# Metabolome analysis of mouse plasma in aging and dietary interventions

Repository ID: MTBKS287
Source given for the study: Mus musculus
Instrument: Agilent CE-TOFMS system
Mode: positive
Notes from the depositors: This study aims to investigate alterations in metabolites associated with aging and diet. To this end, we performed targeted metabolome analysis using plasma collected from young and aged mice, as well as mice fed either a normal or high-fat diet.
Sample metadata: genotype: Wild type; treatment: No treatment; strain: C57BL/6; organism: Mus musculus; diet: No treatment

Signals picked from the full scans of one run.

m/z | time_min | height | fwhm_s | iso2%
129.029 | 14.78 | 7.4e3 | 30 | -
457.346 | 14.78 | 2.7e3 | 7 | -
87.080 | 14.81 | 2.9e3 | 73 | -
129.033 | 14.83 | 7.4e3 | 10 | -
67.285 | 14.83 | 2.6e3 | 5 | -
165.015 | 14.84 | 2.7e3 | 105 | -
107.069 | 14.85 | 3.7e3 | 11 | -
83.149 | 14.85 | 2.7e3 | 69 | -
369.302 | 14.86 | 4.5e3 | 143 | -
64.980 | 14.86 | 2.6e3 | 5 | -
66.818 | 14.87 | 3.6e3 | 15 | -
67.342 | 14.88 | 2.5e3 | 9 | -
197.229 | 14.89 | 2.5e3 | 30 | -
90.058 | 14.89 | 2.3e3 | 7 | -
84.963 | 14.89 | 2.2e3 | 3 | -
68.076 | 14.90 | 2.7e3 | 5 | -
153.035 | 14.91 | 6.8e3 | 8 | -
369.295 | 14.93 | 4.4e3 | 9 | -
134.039 | 14.93 | 2.7e3 | 113 | -
297.239 | 14.93 | 2.5e3 | 11 | -
84.959 | 14.94 | 2.4e3 | 7 | -
67.408 | 14.96 | 2.4e3 | 5 | -
66.253 | 14.97 | 7.9e3 | 13 | -
457.353 | 14.98 | 2.9e3 | 49 | -
107.069 | 15.00 | 3.5e3 | 5 | -
66.314 | 15.01 | 6.9e3 | 3 | -
165.059 | 15.05 | 6.5e3 | 10 | -
267.235 | 15.05 | 2.6e3 | 13 | -
162.991 | 15.06 | 4.8e3 | 24 | -
135.028 | 15.06 | 3.4e3 | 19 | -
297.239 | 15.06 | 2.6e3 | 7 | -
67.021 | 15.10 | 3.2e3 | 7 | -
216.197 | 15.11 | 4.1e3 | 5 | -
197.224 | 15.11 | 2.5e3 | 4 | -
64.895 | 15.11 | 2.3e3 | 7 | -
232.156 | 15.13 | 2.4e3 | 6 | -
107.073 | 15.16 | 3.5e3 | 11 | -
66.766 | 15.17 | 3.8e3 | 7 | -
51.106 | 15.17 | 2.4e3 | 113 | -
104.071 | 15.19 | 6.7e3 | 5 | -
267.229 | 15.19 | 2.3e3 | 11 | -
64.812 | 15.20 | 2.2e3 | 5 | -
67.399 | 15.21 | 2.3e3 | 6 | -
244.093 | 15.24 | 3.5e3 | 5 | -
67.493 | 15.24 | 2.2e3 | 5 | -
64.905 | 15.24 | 2.2e3 | 6 | -
267.235 | 15.28 | 2.3e3 | 11 | -
107.073 | 15.29 | 3.3e3 | 3 | -
165.059 | 15.30 | 5.0e3 | 5 | -
67.021 | 15.30 | 3.0e3 | 6 | -
64.019 | 15.34 | 2.8e3 | 7 | -
117.009 | 15.34 | 2.6e3 | 5 | -
68.023 | 15.36 | 4.2e3 | 10 | -
457.347 | 15.36 | 2.8e3 | 7 | -
84.960 | 15.39 | 2.8e3 | 29 | -
162.991 | 15.40 | 5.0e3 | 53 | -
135.024 | 15.40 | 3.7e3 | 25 | -
67.295 | 15.41 | 2.8e3 | 3 | -
164.985 | 15.41 | 2.6e3 | 105 | -
67.162 | 15.43 | 3.5e3 | 7 | -
182.033 | 15.43 | 3.3e3 | 30 | -
101.009 | 15.46 | 2.6e3 | 73 | -
209.094 | 15.48 | 2.3e3 | 6 | -
84.073 | 15.48 | 2.3e3 | 5 | -
197.229 | 15.51 | 2.8e3 | 24 | -
67.418 | 15.53 | 2.3e3 | 6 | -
66.348 | 15.55 | 6.3e3 | 7 | -
67.026 | 15.56 | 3.1e3 | 7 | -
66.737 | 15.57 | 4.2e3 | 5 | -
84.963 | 15.57 | 2.7e3 | 9 | -
267.229 | 15.57 | 2.4e3 | 26 | -
153.031 | 15.58 | 7.3e3 | 31 | -
135.024 | 15.58 | 4.1e3 | 15 | -
135.027 | 15.59 | 3.1e3 | 7 | -
457.353 | 15.61 | 3.0e3 | 48 | -
129.029 | 15.63 | 7.4e3 | 25 | -
66.917 | 15.63 | 3.4e3 | 7 | -
97.211 | 15.63 | 2.6e3 | 11 | -
68.017 | 15.64 | 4.1e3 | 7 | -
297.239 | 15.64 | 3.0e3 | 29 | -
66.974 | 15.68 | 3.1e3 | 7 | -
297.245 | 15.69 | 2.5e3 | 6 | -
66.277 | 15.70 | 7.0e3 | 4 | -
60.045 | 15.70 | 3.0e3 | 6 | -
66.024 | 15.71 | 9.0e3 | 9 | -
246.210 | 15.71 | 4.3e3 | 10 | -
240.145 | 15.71 | 3.8e3 | 6 | -
129.033 | 15.73 | 7.0e3 | 9 | -
68.022 | 15.74 | 4.1e3 | 21 | -
67.441 | 15.75 | 2.3e3 | 8 | -
87.084 | 15.76 | 2.4e3 | 5 | -
64.849 | 15.76 | 2.2e3 | 9 | -
67.503 | 15.77 | 2.3e3 | 7 | -
66.296 | 15.79 | 7.0e3 | 6 | -
297.239 | 15.80 | 2.5e3 | 8 | -
197.229 | 15.80 | 2.2e3 | 13 | -
72.081 | 15.81 | 7.5e3 | 5 | -
140.072 | 15.81 | 3.4e3 | 7 | -
51.106 | 15.81 | 2.2e3 | 7 | -
252.181 | 15.83 | 8.0e3 | 5 | -
107.072 | 15.84 | 3.8e3 | 3 | -
87.081 | 15.84 | 2.5e3 | 11 | -
64.984 | 15.85 | 2.6e3 | 3 | -
84.077 | 15.87 | 2.4e3 | 158 | -
165.063 | 15.89 | 6.1e3 | 20 | -
68.073 | 15.89 | 2.6e3 | 5 | -
67.475 | 15.89 | 2.2e3 | 7 | -
135.028 | 15.90 | 3.2e3 | 11 | -
297.245 | 15.91 | 2.2e3 | 9 | -
107.069 | 15.95 | 3.9e3 | 22 | -
129.029 | 15.96 | 7.9e3 | 23 | -
385.299 | 15.96 | 2.5e3 | 11 | -
66.230 | 15.98 | 8.4e3 | 10 | -
165.058 | 15.99 | 6.0e3 | 5 | -
165.015 | 16.01 | 2.3e3 | 9 | -
66.333 | 16.03 | 6.5e3 | 4 | -
116.997 | 16.03 | 4.9e3 | 5 | -
122.059 | 16.03 | 2.4e3 | 17 | -
197.224 | 16.03 | 2.4e3 | 6 | -
64.019 | 16.03 | 2.4e3 | 8 | -
67.285 | 16.04 | 2.8e3 | 4 | -
297.239 | 16.05 | 2.8e3 | 25 | -
67.475 | 16.05 | 2.4e3 | 5 | -
258.210 | 16.06 | 3.3e3 | 3 | -
425.213 | 16.07 | 7.0e3 | 174 | -
97.203 | 16.07 | 2.4e3 | 8 | -
66.418 | 16.08 | 5.8e3 | 5 | -
64.835 | 16.08 | 2.2e3 | 7 | -
377.330 | 16.09 | 3.1e3 | 27 | -
68.072 | 16.09 | 2.5e3 | 3 | -
66.992 | 16.10 | 3.2e3 | 7 | -
67.026 | 16.10 | 3.2e3 | 9 | -
67.328 | 16.11 | 2.7e3 | 3 | -
86.098 | 16.13 | 2.9e3 | 5 | -
66.766 | 16.14 | 4.0e3 | 9 | -
267.229 | 16.14 | 2.3e3 | 9 | -
66.343 | 16.15 | 6.5e3 | 6 | -
266.200 | 16.15 | 3.3e3 | 7 | -
369.296 | 16.16 | 3.5e3 | 9 | -
64.951 | 16.18 | 2.2e3 | 7 | -
51.106 | 16.19 | 2.4e3 | 99 | -
68.020 | 16.20 | 4.1e3 | 29 | -
64.896 | 16.21 | 2.3e3 | 7 | -
129.029 | 16.23 | 7.7e3 | 20 | -
66.277 | 16.23 | 7.5e3 | 4 | -
122.059 | 16.23 | 2.4e3 | 7 | -
130.086 | 16.24 | 6.8e3 | 5 | -
66.993 | 16.25 | 3.2e3 | 9 | -
297.246 | 16.25 | 2.2e3 | 11 | -
272.189 | 16.25 | 2.2e3 | 6 | -
66.728 | 16.27 | 4.1e3 | 6 | -
64.849 | 16.27 | 2.3e3 | 6 | -
83.149 | 16.28 | 2.5e3 | 7 | -
64.942 | 16.28 | 2.3e3 | 5 | -
153.036 | 16.29 | 6.2e3 | 7 | -
66.455 | 16.29 | 5.5e3 | 3 | -
182.033 | 16.29 | 3.0e3 | 36 | -
101.009 | 16.29 | 2.5e3 | 37 | -
86.097 | 16.30 | 3.7e3 | 6 | -
66.423 | 16.31 | 5.7e3 | 7 | -
266.200 | 16.31 | 5.3e3 | 6 | -
154.085 | 16.31 | 2.2e3 | 7 | -
68.997 | 16.33 | 5.8e3 | 11 | -
66.343 | 16.34 | 6.3e3 | 3 | -
107.069 | 16.34 | 3.8e3 | 11 | -
66.611 | 16.35 | 4.7e3 | 7 | -
66.029 | 16.39 | 8.8e3 | 9 | -
134.039 | 16.39 | 2.3e3 | 7 | -
64.923 | 16.39 | 2.2e3 | 5 | -
83.150 | 16.40 | 2.6e3 | 22 | -
137.032 | 16.40 | 2.2e3 | 16 | -
164.985 | 16.41 | 2.3e3 | 21 | -
66.785 | 16.44 | 4.1e3 | 9 | -
161.059 | 16.44 | 2.9e3 | 445 | -
297.239 | 16.44 | 2.6e3 | 23 | -
67.446 | 16.44 | 2.3e3 | 6 | -
197.229 | 16.44 | 2.3e3 | 31 | -
153.031 | 16.46 | 6.7e3 | 31 | -
165.015 | 16.46 | 2.8e3 | 21 | -
68.998 | 16.48 | 5.7e3 | 47 | -
138.055 | 16.49 | 3.4e3 | 6 | -
67.418 | 16.49 | 2.4e3 | 6 | -
134.060 | 16.49 | 2.2e3 | 5 | -
153.036 | 16.51 | 6.9e3 | 5 | -
135.028 | 16.51 | 3.3e3 | 26 | -
67.238 | 16.51 | 2.9e3 | 6 | -
165.063 | 16.55 | 6.4e3 | 25 | -
317.214 | 16.55 | 5.2e3 | 7 | -
67.195 | 16.55 | 3.3e3 | 7 | -
302.198 | 16.56 | 4.1e3 | 7 | -
197.224 | 16.56 | 2.4e3 | 5 | -
64.873 | 16.57 | 2.2e3 | 6 | -
116.996 | 16.58 | 4.6e3 | 5 | -
107.073 | 16.58 | 3.4e3 | 5 | -
254.161 | 16.58 | 2.6e3 | 7 | -
425.220 | 16.59 | 6.3e3 | 4 | -
162.991 | 16.59 | 4.1e3 | 9 | -
74.136 | 16.59 | 2.2e3 | 3 | -
66.024 | 16.63 | 8.7e3 | 3 | -
93.054 | 16.63 | 4.2e3 | 7 | -
